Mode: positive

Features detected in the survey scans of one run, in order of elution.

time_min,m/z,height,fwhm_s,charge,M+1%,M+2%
7.22,717.596,4.9e3,2,-,-,-
7.22,586.426,4.5e3,3,-,-,-
7.22,736.934,4.2e3,3,1,71,-
7.23,429.781,3.0e4,3,2,50,-
7.23,931.649,3.0e4,3,1,44,18
7.23,392.291,2.1e4,3,1,22,-
7.23,245.227,1.6e4,2,1,19,-
7.23,423.285,8.9e3,4,-,-,-
7.23,987.570,8.0e3,3,1,52,58
7.23,762.588,6.4e3,4,-,-,-
7.23,421.793,5.7e3,3,2,80,-
7.23,812.610,5.4e3,9,-,-,-
7.23,858.555,4.9e3,4,-,-,-
7.23,785.584,4.1e3,8,-,-,-
7.24,355.283,1.8e4,4,-,-,-
7.24,197.119,1.8e4,2,2,23,-
7.24,439.236,8.4e3,3,-,-,-
7.24,807.570,8.0e3,8,-,-,-
7.24,282.140,7.1e3,4,-,-,-
7.24,460.413,5.0e3,3,-,-,-
7.24,274.171,4.1e3,3,-,-,-
7.24,441.778,9.6e3,3,2,47,-
7.24,261.643,8.1e3,3,-,-,-
7.24,507.330,5.9e3,2,2,57,-
7.25,530.355,3.3e4,4,1,23,-
7.25,733.399,6.4e3,3,1,44,-
7.25,510.622,1.1e4,2,-,-,-
7.25,287.236,8.1e3,3,1,21,-
7.25,283.137,6.8e3,8,1,27,-
7.25,473.299,6.0e3,3,-,-,-
7.26,209.117,1.3e4,1,2,25,-
7.26,274.673,1.3e4,3,2,30,-
7.26,441.783,8.9e3,3,1,21,-
7.26,463.247,7.5e3,2,-,-,-
7.26,401.266,2.6e4,3,1,24,-
7.27,341.305,3.3e4,13,-,-,-
7.27,727.564,9.8e3,7,-,-,-
7.27,282.277,4.7e3,4,-,-,-
7.27,485.113,8.9e3,3,-,-,-
7.27,496.338,8.7e3,4,1,18,-
7.28,282.635,1.9e4,8,-,-,-
7.28,564.263,1.7e4,8,1,30,-
7.28,104.106,1.1e4,7,-,-,-
7.28,197.172,1.6e4,2,-,-,-
7.28,526.549,5.0e3,5,-,-,-
7.29,317.178,1.5e4,3,1,18,-
7.29,335.152,8.8e3,5,-,-,-
7.29,354.294,6.6e3,10,-,-,-
7.29,538.384,5.7e3,3,-,-,-
7.29,570.277,5.5e3,13,1,24,-
7.29,605.545,5.4e3,2,-,-,-
7.29,582.233,5.3e3,13,-,-,-
7.30,478.327,6.4e3,5,-,-,-
7.30,598.385,4.3e3,3,-,-,-
7.30,450.291,4.1e3,3,-,-,-
7.30,751.410,1.0e4,2,-,-,-
7.30,413.265,6.9e3,6,-,-,-
7.30,487.246,4.5e3,3,-,-,-
7.31,340.393,8.0e3,3,-,-,-
7.31,492.572,2.4e4,3,-,-,-
7.31,429.782,8.5e3,3,2,47,-
7.31,320.331,4.9e3,4,1,30,-
7.32,435.292,4.2e3,4,-,-,-
7.32,370.280,4.1e3,6,-,-,-
7.32,459.772,1.3e4,3,2,66,-
7.32,442.788,1.2e4,3,1,18,-
7.32,543.413,5.4e3,3,-,-,-
7.32,303.660,4.6e3,5,2,36,-
7.33,189.130,2.2e4,4,2,40,-
7.33,383.246,1.6e4,3,2,49,-
7.33,265.250,1.6e4,3,1,16,-
7.33,548.405,1.0e4,6,2,41,-
7.33,384.244,8.5e3,3,2,45,-
7.33,281.247,7.5e3,4,-,-,-
7.33,360.222,7.2e3,4,-,-,-
7.33,543.910,6.2e3,3,2,57,-
7.33,523.188,5.8e3,4,-,-,-
7.33,366.269,3.1e4,3,2,61,-
7.33,423.259,2.3e4,4,1,34,17
7.33,206.107,2.0e4,4,2,27,-
7.33,456.226,1.7e4,4,1,22,-
7.33,393.231,1.6e4,4,1,24,-
7.33,411.203,1.6e4,4,1,29,-
7.33,539.162,8.8e3,4,-,-,-
7.33,207.103,8.6e3,4,2,30,-
7.33,576.906,6.2e3,3,1,22,-
7.33,247.241,6.1e3,3,-,-,-
7.33,461.222,6.1e3,3,-,-,-
7.33,507.218,5.9e3,4,-,-,-
7.33,175.147,5.6e3,4,-,-,-
7.33,163.147,5.0e3,3,-,-,-
7.33,131.001,4.9e3,4,-,-,-
7.33,190.131,4.4e3,4,-,-,-
7.34,480.308,8.2e3,3,-,-,-
7.34,161.131,6.0e3,4,-,-,-
7.34,558.390,5.1e3,4,-,-,-
7.34,475.276,4.4e3,18,-,-,-
7.34,479.193,4.1e3,3,-,-,-
7.35,427.283,2.9e4,3,1,24,-
7.35,399.268,7.8e3,2,2,70,-
7.35,461.216,5.7e3,3,-,-,-
7.35,762.589,5.0e3,4,-,-,-
7.35,222.125,4.3e3,3,-,-,-
7.35,443.250,8.4e3,25,-,-,-
7.36,577.519,5.3e3,7,-,-,-
7.36,326.306,1.1e4,4,1,22,-
7.37,344.259,1.1e4,4,-,-,-
7.37,490.424,1.1e4,4,1,32,-
7.37,522.359,4.4e3,4,-,-,-
7.38,165.092,4.9e3,3,-,-,-
7.38,494.320,4.5e3,2,-,-,-
7.38,299.258,4.3e3,3,-,-,-
7.38,413.267,8.0e3,6,-,-,-
7.39,552.329,6.1e3,8,1,36,-
7.39,229.139,5.7e3,24,-,-,-
7.39,282.635,6.3e3,4,-,-,-
7.39,428.334,5.1e3,11,-,-,-
7.39,305.245,4.3e3,3,-,-,-
7.40,493.323,1.9e4,2,-,-,-
7.40,361.233,1.3e4,19,-,-,-
7.40,184.984,8.0e3,13,-,-,-
7.40,217.104,6.5e3,13,-,-,-
7.40,472.356,4.2e3,4,-,-,-
7.40,134.116,4.2e3,19,-,-,-
7.40,399.773,4.2e3,3,-,-,-
7.41,496.339,2.2e4,3,1,20,-
7.41,735.416,2.0e4,3,1,42,12
7.41,143.958,6.3e3,30,-,-,-
7.41,472.363,4.2e3,7,-,-,-
7.43,538.386,2.1e4,3,1,25,-
7.43,546.485,1.6e4,17,1,33,-
7.43,493.330,2.3e4,2,-,-,-
7.43,427.303,5.4e3,5,-,-,-
7.44,560.371,9.3e3,3,-,-,-
7.46,762.602,7.2e3,16,-,-,-
7.46,269.227,6.0e3,3,-,-,-
7.46,389.179,5.2e3,3,1,23,-
7.46,558.389,4.8e3,4,-,-,-
7.46,273.183,4.2e3,4,-,-,-
7.46,351.217,2.9e4,3,1,29,14
7.46,329.577,2.2e4,2,-,-,-
7.46,293.225,1.8e4,3,1,25,-
7.46,383.166,1.2e4,3,1,24,-
7.46,540.341,1.2e4,3,1,23,-
7.46,834.592,7.9e3,6,1,31,-
7.46,435.181,7.6e3,4,1,26,-
7.46,735.389,6.5e3,2,1,47,49
7.46,717.413,6.5e3,3,1,55,-
7.46,128.061,6.2e3,3,-,-,-
7.46,215.179,6.2e3,2,-,-,-
7.46,247.167,5.9e3,4,-,-,-
7.47,752.525,1.3e4,5,1,36,-
7.47,768.577,9.1e3,4,-,-,-
7.47,115.053,5.4e3,3,-,-,-
7.47,709.491,4.3e3,33,-,-,-
7.48,584.405,8.9e3,4,1,26,-
7.48,502.326,6.7e3,5,-,-,-
7.48,522.356,6.3e3,3,-,-,-
7.48,480.345,3.2e4,4,1,22,-
7.49,562.420,2.7e4,4,1,28,-
7.49,133.062,4.1e3,31,-,-,-
7.49,679.415,6.4e3,3,1,40,-
7.50,325.273,4.1e3,4,-,-,-
7.50,665.464,6.5e3,31,-,-,-
7.50,142.981,4.7e3,7,-,-,-
7.51,310.310,7.3e3,6,-,-,-
7.51,452.173,6.9e3,1,-,-,-
7.51,151.033,6.1e3,3,-,-,-
7.51,77.038,5.7e3,1,-,-,-
7.52,256.263,2.3e4,4,-,-,-
7.52,343.286,1.6e4,11,-,-,-
7.52,217.104,5.9e3,5,-,-,-
7.52,149.081,4.4e3,13,-,-,-
7.52,215.092,5.0e3,40,-,-,-
7.53,381.298,1.3e4,4,-,-,-
7.53,427.290,1.1e4,3,-,-,-
7.53,378.297,5.8e3,8,-,-,-
7.54,311.150,1.7e4,2,1,26,41
7.54,370.275,7.2e3,9,-,-,-
7.54,219.210,2.3e4,3,-,-,-
7.54,352.177,1.8e4,2,1,22,37
7.54,255.232,9.4e3,3,-,-,-
7.54,334.204,6.7e3,2,-,-,-
7.54,293.178,6.5e3,3,-,-,-
7.54,318.225,6.1e3,3,1,34,-
7.55,484.439,1.1e4,4,1,33,-
7.55,735.673,9.7e3,2,-,-,-
7.56,368.199,1.5e4,3,2,41,-
7.56,377.181,1.0e4,3,2,37,-
7.56,714.737,8.3e3,2,-,-,-
7.56,325.138,5.4e3,3,-,-,-
7.56,473.416,5.0e3,2,-,-,-
7.56,753.361,4.9e3,3,1,43,-
7.56,529.251,4.7e3,2,-,-,-
7.56,378.184,4.5e3,3,-,-,-
7.56,510.451,1.8e4,3,1,31,-
7.56,455.181,1.5e4,3,1,29,-
7.56,721.185,1.2e4,2,-,-,-
7.56,377.186,1.0e4,3,2,37,-
7.56,804.398,6.4e3,3,1,49,-
7.57,159.076,8.8e3,3,-,-,-
7.57,524.369,4.1e3,4,-,-,-
7.58,259.166,2.8e4,2,1,21,-
7.58,669.416,1.7e4,5,1,39,11
7.58,789.621,6.8e3,34,-,-,-
7.58,629.544,5.1e3,5,1,43,-
7.58,437.302,3.1e4,14,1,29,-
7.58,327.217,2.9e4,4,1,33,-
7.58,207.138,2.1e4,3,1,16,-
7.58,717.680,1.8e4,2,-,-,-
7.58,734.567,1.7e4,39,-,-,-
7.58,627.533,1.6e4,21,1,41,-
7.58,481.266,1.5e4,2,-,-,-
7.58,603.532,1.4e4,15,1,38,-
7.58,812.607,1.4e4,4,-,-,-
7.58,796.585,1.3e4,3,-,-,-
7.58,245.227,1.3e4,3,1,19,-
7.58,128.062,1.1e4,3,-,-,-
7.58,203.179,1.1e4,3,-,-,-
7.58,774.606,9.7e3,31,1,37,-
7.58,115.053,9.3e3,3,-,-,-
7.58,223.167,9.3e3,3,-,-,-
7.58,131.085,9.0e3,3,-,-,-
7.58,177.163,8.4e3,3,-,-,-
7.58,185.132,8.2e3,2,-,-,-
7.58,818.597,8.2e3,3,1,28,-
7.58,191.180,7.4e3,3,-,-,-
7.58,633.516,7.1e3,3,1,48,-
7.58,755.370,6.2e3,3,1,38,88
7.58,121.100,6.1e3,4,-,-,-
7.58,346.273,5.9e3,3,-,-,-
7.58,149.095,5.8e3,2,-,-,-
7.58,151.147,5.7e3,3,-,-,-
7.58,147.116,5.6e3,3,-,-,-
7.58,167.106,5.6e3,3,-,-,-
7.58,91.054,5.6e3,3,-,-,-
7.58,739.393,5.6e3,2,-,-,-
7.58,740.554,5.3e3,3,-,-,-
7.58,119.086,5.1e3,3,-,-,-
7.58,578.521,5.1e3,6,-,-,-
7.58,772.611,5.0e3,7,-,-,-
7.58,133.100,4.8e3,2,-,-,-
7.58,358.166,4.8e3,4,-,-,-
7.58,425.213,4.7e3,15,-,-,-
7.58,129.068,4.6e3,3,-,-,-
7.58,609.488,4.4e3,3,-,-,-
7.58,797.623,4.2e3,4,-,-,-
7.59,118.064,2.7e4,29,-,-,-
7.59,359.166,2.5e4,4,1,18,-
7.59,754.533,1.6e4,3,1,29,-
7.59,687.387,1.6e4,3,1,46,48
7.59,724.520,1.4e4,5,-,-,-
7.59,217.158,1.4e4,3,-,-,-
7.59,605.550,1.3e4,7,1,37,-
7.59,245.224,1.3e4,3,-,-,-
7.59,782.848,1.2e4,3,-,-,-
7.59,850.552,1.0e4,4,1,36,-
7.59,223.170,1.0e4,3,-,-,-
7.59,675.432,9.7e3,3,1,41,-
7.59,506.493,8.9e3,26,1,40,-
7.59,249.185,8.8e3,3,-,-,-
7.59,417.197,8.5e3,4,-,-,-
7.59,135.116,8.3e3,4,-,-,-
7.59,171.115,8.3e3,3,-,-,-
7.59,365.166,8.2e3,3,-,-,-
7.59,209.151,7.3e3,3,-,-,-
7.59,816.580,6.9e3,3,1,21,-
7.59,189.124,6.6e3,3,-,-,-
7.59,802.516,6.3e3,3,1,43,-
7.59,872.537,6.3e3,4,-,-,-
7.59,236.168,6.3e3,3,-,-,-
7.59,105.069,6.1e3,3,-,-,-
7.59,193.122,6.0e3,3,-,-,-
7.59,163.146,5.6e3,4,-,-,-
7.59,175.147,5.6e3,4,-,-,-
7.59,137.132,5.4e3,3,-,-,-
7.59,145.100,5.3e3,3,-,-,-
7.59,575.501,5.2e3,11,-,-,-
7.59,592.468,4.9e3,6,1,38,-
7.59,173.132,4.8e3,3,-,-,-
7.59,601.517,4.8e3,19,-,-,-
7.59,117.069,4.7e3,4,-,-,-
7.59,725.829,4.2e3,3,-,-,-
7.59,169.026,4.1e3,6,-,-,-
7.59,788.616,2.0e4,34,-,-,-
7.59,730.538,1.8e4,38,-,-,-
7.59,746.598,1.5e4,43,1,37,-
7.59,769.582,9.5e3,3,-,-,-
7.59,411.179,7.3e3,5,1,27,-
7.59,536.472,6.7e3,2,-,-,-
7.59,744.593,6.0e3,14,1,45,-
7.59,813.681,5.8e3,10,1,43,28
7.59,161.095,5.4e3,4,-,-,-
7.59,793.546,4.9e3,3,-,-,-
7.59,848.542,4.8e3,3,-,-,-
7.59,770.607,4.5e3,4,-,-,-
7.60,502.326,1.3e4,3,1,25,-
7.60,732.551,6.0e3,31,-,-,-
7.60,182.962,4.1e3,62,-,-,-
7.61,282.277,3.4e4,5,1,20,-
7.62,425.286,1.2e4,3,1,20,-
7.63,538.348,5.9e3,2,-,-,-
7.63,544.377,5.7e3,5,1,30,-
7.63,149.082,4.4e3,3,-,-,-
7.65,229.139,5.3e3,8,-,-,-
7.66,369.209,2.6e4,3,1,19,-
7.66,385.179,7.9e3,3,-,-,-
7.66,353.234,6.0e3,2,-,-,-
7.66,247.167,6.0e3,3,-,-,-
7.66,174.127,4.5e3,3,-,-,-
7.66,295.242,4.7e3,2,-,-,-
7.67,506.359,1.4e4,4,1,27,-
7.67,621.439,1.0e4,37,-,-,-
7.68,718.574,4.8e3,27,-,-,-
7.68,574.385,4.8e3,3,-,-,-
7.68,709.494,4.4e3,26,-,-,-
7.68,689.402,4.1e3,3,-,-,-
7.68,319.192,3.1e4,3,1,18,-
7.68,782.849,2.8e4,3,1,7,-
7.68,546.485,2.2e4,6,1,34,-
7.68,796.583,2.2e4,3,1,28,-
7.68,725.830,2.2e4,3,-,-,-
7.68,850.552,1.8e4,4,1,36,15
7.68,666.479,1.4e4,3,1,38,-
7.68,802.535,1.4e4,3,-,-,-
7.68,742.531,1.1e4,4,-,-,-
7.68,872.536,1.1e4,3,-,-,-
7.68,465.235,1.0e4,3,-,-,-
7.68,147.116,9.2e3,3,-,-,-
7.68,437.193,8.9e3,8,-,-,-
7.68,163.147,8.1e3,3,-,-,-
7.68,344.243,7.8e3,3,1,33,-
7.68,723.498,7.3e3,4,-,-,-
7.68,259.242,6.9e3,3,-,-,-
7.68,814.567,6.5e3,3,-,-,-
7.68,804.839,6.2e3,3,-,-,-
7.68,876.571,6.1e3,3,1,47,-
7.68,543.476,5.5e3,2,-,-,-
7.68,165.126,5.2e3,3,-,-,-
7.68,824.532,5.1e3,4,-,-,-
7.68,731.525,5.0e3,14,-,-,-
7.68,735.583,4.9e3,43,-,-,-
7.68,700.489,4.8e3,3,1,32,-
7.68,719.574,4.8e3,5,-,-,-
7.68,629.541,4.5e3,5,-,-,-
7.68,528.343,4.2e3,4,-,-,-
7.69,754.535,2.6e4,3,1,30,-
7.69,459.284,2.3e4,14,1,25,9
7.69,854.563,2.3e4,3,1,40,-
7.69,413.266,1.9e4,24,-,-,-
7.69,790.559,1.6e4,4,1,31,37
7.69,343.286,1.5e4,25,2,48,-
7.69,175.147,1.5e4,3,-,-,-
7.69,818.598,1.3e4,3,1,33,-
7.69,161.132,1.3e4,3,-,-,-
7.69,762.602,1.2e4,6,-,-,-
7.69,189.164,1.2e4,3,-,-,-
7.69,393.198,1.1e4,3,1,25,-
7.69,820.520,1.1e4,4,1,44,37
7.69,816.583,1.1e4,3,1,31,-
7.69,856.577,1.0e4,2,1,27,-
7.69,740.557,1.0e4,3,-,-,-
7.69,193.158,9.8e3,3,-,-,-
7.69,793.551,9.5e3,3,-,-,-
7.69,577.518,9.5e3,14,-,-,-
7.69,748.524,9.4e3,40,1,45,-
7.69,639.386,9.4e3,3,1,41,48
7.69,207.173,9.1e3,3,-,-,-
7.69,179.142,8.8e3,3,-,-,-
7.69,149.132,8.7e3,3,-,-,-
7.69,133.101,8.1e3,3,-,-,-
7.69,750.535,8.0e3,37,-,-,-
7.69,848.542,7.8e3,3,1,29,-
7.69,261.130,7.7e3,8,-,-,-
7.69,221.227,7.4e3,3,-,-,-
7.69,443.252,7.4e3,12,-,-,-
7.69,360.221,7.3e3,3,-,-,-
7.69,135.116,6.8e3,4,-,-,-
7.69,836.612,6.8e3,4,-,-,-
7.69,846.526,6.8e3,4,1,36,-
7.69,119.085,6.3e3,3,-,-,-
7.69,739.583,6.2e3,3,-,-,-
7.69,745.477,6.0e3,4,-,-,-
7.69,624.318,5.9e3,15,-,-,-
7.69,860.611,5.9e3,3,1,48,-
7.69,105.069,5.9e3,3,-,-,-
7.69,629.550,5.1e3,7,1,32,-
7.69,729.582,5.0e3,4,-,-,-
7.69,395.349,4.9e3,3,-,-,-
7.69,383.277,4.6e3,16,-,-,-
7.69,803.516,4.5e3,3,-,-,-
7.69,91.054,4.3e3,3,-,-,-
7.69,497.254,4.2e3,2,-,-,-
7.69,813.565,4.2e3,3,-,-,-
7.69,109.100,4.1e3,3,-,-,-
7.69,181.159,4.1e3,3,-,-,-
7.69,335.165,2.3e4,4,1,21,-
7.69,361.234,1.7e4,48,-,-,-
7.69,766.563,1.5e4,3,-,-,-
7.69,707.374,1.1e4,2,-,-,-
